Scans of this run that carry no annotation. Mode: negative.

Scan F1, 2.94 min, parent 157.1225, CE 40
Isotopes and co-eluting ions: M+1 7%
157.1226	100
130.0401	23
128.1634	12
104.9219	14
65.0139	15

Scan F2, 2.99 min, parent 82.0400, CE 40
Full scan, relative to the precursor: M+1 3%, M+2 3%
82.0396	88
76.0707	92
72.9383	85
72.9332	69
66.0467	92
62.8881	76
60.0622	100
59.9281	87
54.9370	79
52.0740	80

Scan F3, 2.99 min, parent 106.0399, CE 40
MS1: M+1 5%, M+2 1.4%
95.8161	4
68.3574	4
67.6464	4
66.0085	7
65.0133	100
57.5125	4

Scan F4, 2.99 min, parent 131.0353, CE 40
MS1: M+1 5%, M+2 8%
131.0348	100
96.8633	15
89.0133	53
65.0133	45

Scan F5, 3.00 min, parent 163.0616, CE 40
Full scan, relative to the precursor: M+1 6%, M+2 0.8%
139.4514	43
129.2912	36
121.0513	100
114.2830	44
85.6151	38
82.0401	70
71.4646	36
69.8356	47

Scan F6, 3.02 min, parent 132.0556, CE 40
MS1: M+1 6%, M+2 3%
123.6766	50
117.1460	53
65.0134	100

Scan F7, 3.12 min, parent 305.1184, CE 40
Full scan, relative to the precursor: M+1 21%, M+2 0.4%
275.8663	16
217.3533	24
217.3282	100
211.0758	21
156.9204	18
87.7776	16
59.3920	16
56.2703	17
50.4814	18
50.4276	18

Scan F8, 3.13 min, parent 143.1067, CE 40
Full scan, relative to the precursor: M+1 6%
143.1074	100
115.4481	46
91.4722	42
88.4032	39
84.7047	40
77.6842	44

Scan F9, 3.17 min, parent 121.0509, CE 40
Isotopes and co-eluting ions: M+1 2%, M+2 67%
121.0513	100
99.9833	40
88.3871	42
84.6769	44
78.2932	42
72.5096	43

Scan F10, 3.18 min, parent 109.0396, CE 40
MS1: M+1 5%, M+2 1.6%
78.2065	91
75.6319	89
67.3345	100

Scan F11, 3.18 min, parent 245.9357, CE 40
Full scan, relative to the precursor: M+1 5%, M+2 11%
220.1401	41
220.1150	100
165.9776	37
157.1312	33

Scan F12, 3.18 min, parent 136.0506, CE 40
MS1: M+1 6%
85.6665	100
71.1834	80
65.0988	82
62.7892	80
62.3834	90
58.0088	79

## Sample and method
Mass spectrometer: Thermo Q Exactive Orbitrap
Preparation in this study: DMEM plus 10% FBS, with or without 0.2 mM hydrogen peroxide for 30 min, frozen, extracted with methanol plus amino acid internal standards, dried, reconstituted. ZIC-pHILIC column, Q Exactive Orbitrap.
Run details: material: DMEM with 10% fetal bovine serum; run type: medium control; chromatography: HILIC; SeQuant ZIC-pHILIC 5um polymer, 150x2.1mm; group: DON
Dataset: Identifying a tryptophan derivative in hydrogen peroxide-treated cell culture medium
